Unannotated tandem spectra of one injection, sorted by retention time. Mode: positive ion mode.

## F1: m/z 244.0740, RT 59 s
108.001 (100)
109.006 (8)
122.020 (18)
123.004 (93)
124.005 (7)
126.014 (7)
134.022 (8)
136.023 (15)
137.020 (6)
244.074 (89)

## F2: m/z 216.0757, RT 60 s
91.007 (16)
93.023 (16)
95.998 (15)
103.009 (37)
120.039 (17)
121.024 (100)
122.026 (11)
164.038 (25)
178.018 (30)
216.077 (37)

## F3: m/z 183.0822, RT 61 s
108.025 (63)
109.032 (87)
121.035 (66)
122.042 (20)
124.010 (61)
132.030 (100)
133.036 (20)
145.040 (25)
147.055 (76)
165.070 (28)

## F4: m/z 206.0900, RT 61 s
107.029 (30)
118.023 (13)
132.041 (13)
134.022 (67)
146.023 (14)
148.040 (100)
149.045 (22)
162.058 (16)
204.075 (14)
206.090 (84)

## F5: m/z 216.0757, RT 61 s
91.006 (15)
93.023 (15)
95.999 (13)
103.009 (36)
108.000 (9)
120.038 (11)
121.024 (100)
172.080 (9)
178.019 (10)
216.076 (37)

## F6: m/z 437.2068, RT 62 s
110.028 (100)
141.065 (23)
155.058 (17)
156.042 (93)
169.065 (11)
211.081 (66)
227.088 (10)
391.200 (9)
434.171 (10)
437.205 (18)

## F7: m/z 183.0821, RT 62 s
107.017 (23)
108.025 (77)
109.032 (100)
121.035 (54)
124.010 (82)
132.029 (88)
135.053 (22)
145.040 (31)
147.055 (81)
165.069 (29)

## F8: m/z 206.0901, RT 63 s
107.029 (23)
134.022 (64)
146.024 (10)
148.040 (100)
149.046 (19)
150.055 (10)
160.042 (10)
162.058 (12)
204.074 (11)
206.090 (67)

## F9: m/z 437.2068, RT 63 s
110.028 (100)
141.065 (24)
155.057 (18)
156.042 (98)
195.057 (9)
211.081 (72)
212.085 (9)
260.072 (14)
391.197 (9)
437.205 (19)

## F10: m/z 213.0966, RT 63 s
121.030 (21)
122.043 (29)
123.051 (67)
133.037 (14)
134.045 (31)
135.053 (90)
147.056 (56)
149.071 (100)
151.051 (14)
177.071 (61)

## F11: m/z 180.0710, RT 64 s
108.001 (22)
109.009 (50)
109.033 (24)
110.016 (39)
124.010 (74)
132.029 (27)
134.022 (41)
147.056 (24)
178.055 (22)
180.071 (100)

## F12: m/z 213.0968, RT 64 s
121.033 (15)
122.043 (32)
123.051 (64)
134.046 (30)
135.053 (84)
147.055 (49)
149.071 (100)
151.051 (16)
177.072 (56)
195.084 (14)

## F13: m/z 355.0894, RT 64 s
88.991 (1)
116.992 (4)
135.006 (16)
136.009 (1)
144.992 (12)
163.006 (100)
164.009 (10)
165.016 (1)

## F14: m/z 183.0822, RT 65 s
108.025 (53)
109.033 (62)
121.035 (54)
122.042 (24)
124.010 (100)
132.029 (53)
133.037 (37)
147.055 (64)
165.069 (28)
181.041 (25)

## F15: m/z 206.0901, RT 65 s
107.029 (25)
120.040 (16)
134.022 (71)
146.024 (18)
148.040 (100)
149.046 (26)
160.042 (14)
162.058 (16)
204.075 (21)
206.090 (86)

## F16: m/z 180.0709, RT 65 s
108.001 (38)
109.009 (55)
110.017 (33)
121.035 (40)
122.019 (35)
124.010 (65)
133.038 (51)
134.022 (72)
178.056 (41)
180.071 (100)

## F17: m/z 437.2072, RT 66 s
110.028 (100)
141.065 (25)
155.058 (15)
156.042 (79)
163.006 (18)
195.059 (26)
211.081 (61)
260.071 (32)
434.172 (17)
437.205 (22)

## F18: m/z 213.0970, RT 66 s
108.025 (16)
121.035 (20)
122.043 (39)
123.051 (79)
134.046 (29)
135.053 (96)
147.056 (58)
149.071 (100)
151.051 (24)
177.071 (62)

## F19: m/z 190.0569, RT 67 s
108.001 (6)
133.014 (11)
134.022 (10)
144.044 (7)
146.024 (22)
147.031 (22)
148.039 (8)
160.041 (8)
162.059 (27)
190.057 (100)

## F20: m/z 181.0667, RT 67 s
108.025 (6)
109.032 (7)
121.035 (71)
122.042 (25)
124.010 (7)
133.037 (100)
134.022 (20)
135.028 (6)
135.053 (19)
150.044 (7)

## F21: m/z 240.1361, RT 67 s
98.051 (47)
108.001 (48)
123.004 (40)
136.038 (37)
138.090 (29)
163.007 (30)
166.089 (30)
192.073 (39)
238.120 (32)
240.136 (100)

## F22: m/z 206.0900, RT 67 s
107.029 (22)
122.019 (20)
134.022 (65)
146.025 (19)
148.040 (100)
149.047 (20)
162.057 (24)
204.038 (19)
204.075 (30)
206.091 (78)

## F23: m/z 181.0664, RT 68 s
108.025 (7)
109.033 (5)
121.035 (74)
122.042 (23)
133.037 (100)
134.022 (9)
134.041 (9)
135.053 (17)
150.043 (5)
163.053 (4)

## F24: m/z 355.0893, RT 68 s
88.991 (1)
116.992 (5)
123.003 (1)
135.006 (14)
136.009 (2)
144.992 (12)
145.996 (1)
163.005 (100)
164.009 (9)
165.017 (2)

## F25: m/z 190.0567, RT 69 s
108.001 (7)
133.013 (7)
134.021 (9)
144.044 (6)
146.024 (24)
147.031 (16)
148.039 (6)
160.041 (6)
162.058 (24)
190.057 (100)

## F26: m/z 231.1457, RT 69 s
72.029 (16)
86.048 (12)
146.060 (41)
160.041 (9)
172.043 (10)
188.042 (14)
200.042 (40)
201.047 (8)
215.068 (100)
216.071 (19)

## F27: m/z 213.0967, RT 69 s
120.039 (28)
122.044 (42)
123.051 (77)
134.045 (30)
135.053 (100)
147.055 (52)
149.072 (83)
150.056 (57)
176.075 (46)
177.073 (52)

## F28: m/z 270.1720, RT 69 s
98.014 (25)
123.004 (88)
138.089 (11)
141.065 (15)
166.089 (9)
183.118 (69)
184.122 (9)
211.117 (100)
212.121 (12)
270.173 (20)

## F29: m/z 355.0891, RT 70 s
107.005 (1)
116.991 (3)
123.003 (2)
135.006 (15)
136.010 (1)
144.992 (12)
163.005 (100)
164.009 (9)
165.019 (3)
181.066 (2)

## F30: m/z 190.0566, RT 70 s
80.984 (7)
108.000 (9)
110.016 (7)
133.013 (7)
146.024 (21)
147.030 (11)
148.039 (7)
160.041 (8)
162.057 (17)
190.057 (100)

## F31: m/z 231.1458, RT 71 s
72.029 (19)
86.048 (8)
116.029 (9)
146.060 (46)
172.044 (10)
185.077 (10)
188.040 (14)
200.042 (37)
215.068 (100)
216.072 (21)

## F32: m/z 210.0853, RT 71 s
128.031 (36)
136.038 (28)
148.040 (28)
149.071 (37)
150.055 (31)
162.057 (42)
164.074 (45)
192.073 (32)
208.106 (28)
210.085 (100)

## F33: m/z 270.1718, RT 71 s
98.014 (27)
123.004 (100)
123.999 (21)
138.090 (11)
141.066 (11)
183.119 (61)
211.117 (89)
212.121 (12)
268.135 (10)
270.171 (22)

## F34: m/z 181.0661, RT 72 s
107.017 (5)
108.025 (8)
109.032 (7)
121.035 (91)
122.042 (30)
133.037 (100)
134.041 (8)
135.053 (23)
145.039 (6)
150.043 (5)

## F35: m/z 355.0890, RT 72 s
111.001 (1)
116.991 (4)
123.003 (5)
135.006 (14)
136.009 (1)
144.992 (13)
145.996 (1)
163.006 (100)
164.009 (10)
165.021 (5)

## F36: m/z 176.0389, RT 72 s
80.984 (28)
108.001 (54)
130.026 (29)
131.034 (28)
133.013 (98)
144.044 (38)
146.023 (31)
148.040 (47)
174.060 (100)
176.039 (36)

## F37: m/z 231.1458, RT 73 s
72.029 (20)
137.021 (14)
146.060 (25)
160.042 (9)
172.045 (12)
185.077 (16)
200.042 (41)
215.068 (100)
216.072 (20)
229.108 (8)

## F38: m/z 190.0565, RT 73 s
108.001 (9)
120.040 (11)
133.014 (10)
144.044 (11)
146.024 (24)
147.031 (24)
148.039 (13)
160.042 (14)
162.057 (22)
190.057 (100)

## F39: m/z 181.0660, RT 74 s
108.024 (14)
109.032 (13)
121.035 (100)
122.043 (40)
133.037 (100)
134.019 (13)
134.042 (11)
135.054 (32)
145.039 (10)
163.054 (11)

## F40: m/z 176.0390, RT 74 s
80.984 (22)
107.029 (22)
108.001 (35)
131.034 (29)
133.013 (97)
144.045 (46)
146.024 (24)
148.040 (37)
174.060 (100)
176.039 (25)

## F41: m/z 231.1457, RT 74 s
72.028 (10)
95.999 (7)
137.022 (13)
146.059 (15)
172.043 (8)
185.077 (12)
200.042 (39)
215.067 (100)
216.073 (16)
229.110 (6)

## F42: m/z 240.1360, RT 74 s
83.996 (27)
86.048 (22)
96.035 (34)
98.050 (28)
108.000 (14)
124.072 (30)
152.071 (29)
192.071 (14)
197.101 (16)
240.136 (100)

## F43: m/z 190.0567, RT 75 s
122.019 (21)
133.014 (15)
134.021 (19)
144.044 (13)
146.024 (28)
147.032 (28)
148.039 (16)
160.042 (16)
162.058 (36)
190.057 (100)

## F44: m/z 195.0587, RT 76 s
83.011 (6)
108.997 (4)
110.028 (22)
123.002 (12)
136.037 (2)
138.029 (100)
139.031 (6)
148.039 (3)
150.056 (2)
195.059 (29)

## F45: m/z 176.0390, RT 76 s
80.983 (20)
107.029 (16)
130.026 (22)
131.033 (26)
133.014 (49)
134.021 (16)
144.044 (32)
148.040 (17)
174.060 (100)
176.039 (18)

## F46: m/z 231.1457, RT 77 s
72.029 (8)
137.021 (12)
146.061 (8)
158.062 (7)
172.044 (11)
185.077 (10)
200.042 (34)
214.060 (7)
215.068 (100)
216.072 (22)

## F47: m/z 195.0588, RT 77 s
83.011 (6)
108.997 (4)
110.028 (24)
123.002 (13)
124.000 (2)
136.038 (3)
138.029 (100)
139.032 (7)
150.055 (2)
195.059 (28)

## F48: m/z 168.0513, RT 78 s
95.003 (100)
121.035 (27)
122.019 (13)
123.027 (14)
124.035 (28)
125.001 (15)
138.018 (14)
140.034 (14)
148.039 (82)
166.054 (30)

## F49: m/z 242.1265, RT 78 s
83.995 (86)
86.048 (85)
96.034 (30)
108.001 (100)
122.021 (36)
123.003 (98)
137.027 (32)
180.071 (32)
197.101 (30)
240.136 (65)

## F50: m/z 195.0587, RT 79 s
83.012 (6)
108.996 (3)
110.028 (25)
123.002 (14)
124.001 (2)
136.038 (4)
138.029 (100)
139.031 (5)
150.056 (3)
195.059 (29)

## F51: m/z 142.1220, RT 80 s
81.021 (8)
84.960 (8)
95.038 (6)
98.050 (6)
124.033 (6)
125.005 (7)
125.023 (6)
125.998 (6)
140.034 (32)
142.122 (100)

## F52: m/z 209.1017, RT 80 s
95.998 (100)
107.029 (30)
133.038 (34)
134.021 (21)
150.056 (21)
159.035 (34)
160.042 (58)
161.043 (26)
164.073 (36)
190.057 (41)

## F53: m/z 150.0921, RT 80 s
80.000 (20)
92.002 (25)
107.029 (100)
108.035 (22)
110.017 (24)
120.040 (23)
132.041 (21)
134.021 (29)
137.045 (26)
150.092 (28)

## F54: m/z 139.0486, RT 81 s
79.999 (18)
81.019 (14)
94.019 (30)
95.015 (36)
95.998 (30)
109.009 (100)
123.028 (58)
124.024 (46)
125.007 (17)
139.049 (28)

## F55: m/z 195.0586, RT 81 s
83.011 (6)
108.997 (3)
110.028 (23)
123.002 (13)
124.000 (4)
136.037 (4)
138.029 (100)
139.032 (6)
150.056 (2)
195.059 (29)

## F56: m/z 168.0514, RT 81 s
95.003 (55)
110.017 (100)
121.035 (84)
122.019 (42)
122.041 (21)
124.001 (24)
124.035 (18)
125.001 (68)
148.039 (33)
166.053 (69)

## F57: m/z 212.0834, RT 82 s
122.019 (33)
125.003 (66)
136.037 (39)
150.055 (46)
150.986 (100)
152.035 (40)
164.074 (45)
166.053 (31)
192.072 (33)
210.087 (54)

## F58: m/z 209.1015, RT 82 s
95.998 (100)
107.029 (25)
133.037 (26)
136.038 (31)
150.055 (24)
150.985 (37)
160.041 (21)
161.042 (25)
164.072 (32)
190.057 (33)

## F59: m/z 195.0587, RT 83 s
83.011 (7)
108.996 (4)
110.028 (22)
123.002 (15)
124.000 (4)
136.037 (4)
138.029 (100)
139.031 (6)
148.040 (2)
195.059 (28)

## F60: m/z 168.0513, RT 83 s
95.003 (38)
110.017 (89)
121.035 (100)
122.021 (21)
122.042 (34)
123.999 (21)
124.035 (26)
125.002 (44)
148.038 (26)
166.053 (48)

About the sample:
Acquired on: impact HD
Preparation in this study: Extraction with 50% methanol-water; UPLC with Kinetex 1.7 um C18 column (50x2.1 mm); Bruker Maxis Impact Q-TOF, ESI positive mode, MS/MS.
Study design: Bacterial strains (Paenibacillus peoriae, Pseudomonas fluorescens and an unknown Paenibacillus) were grown on ground coffee and sampled over a time course of 0 to 7 days. Coffee without inoculum serves as a matrix control.
Extract: 50% methanol in water
Run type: medium control
Material: ground coffee culture extract
Time: day 0
Title: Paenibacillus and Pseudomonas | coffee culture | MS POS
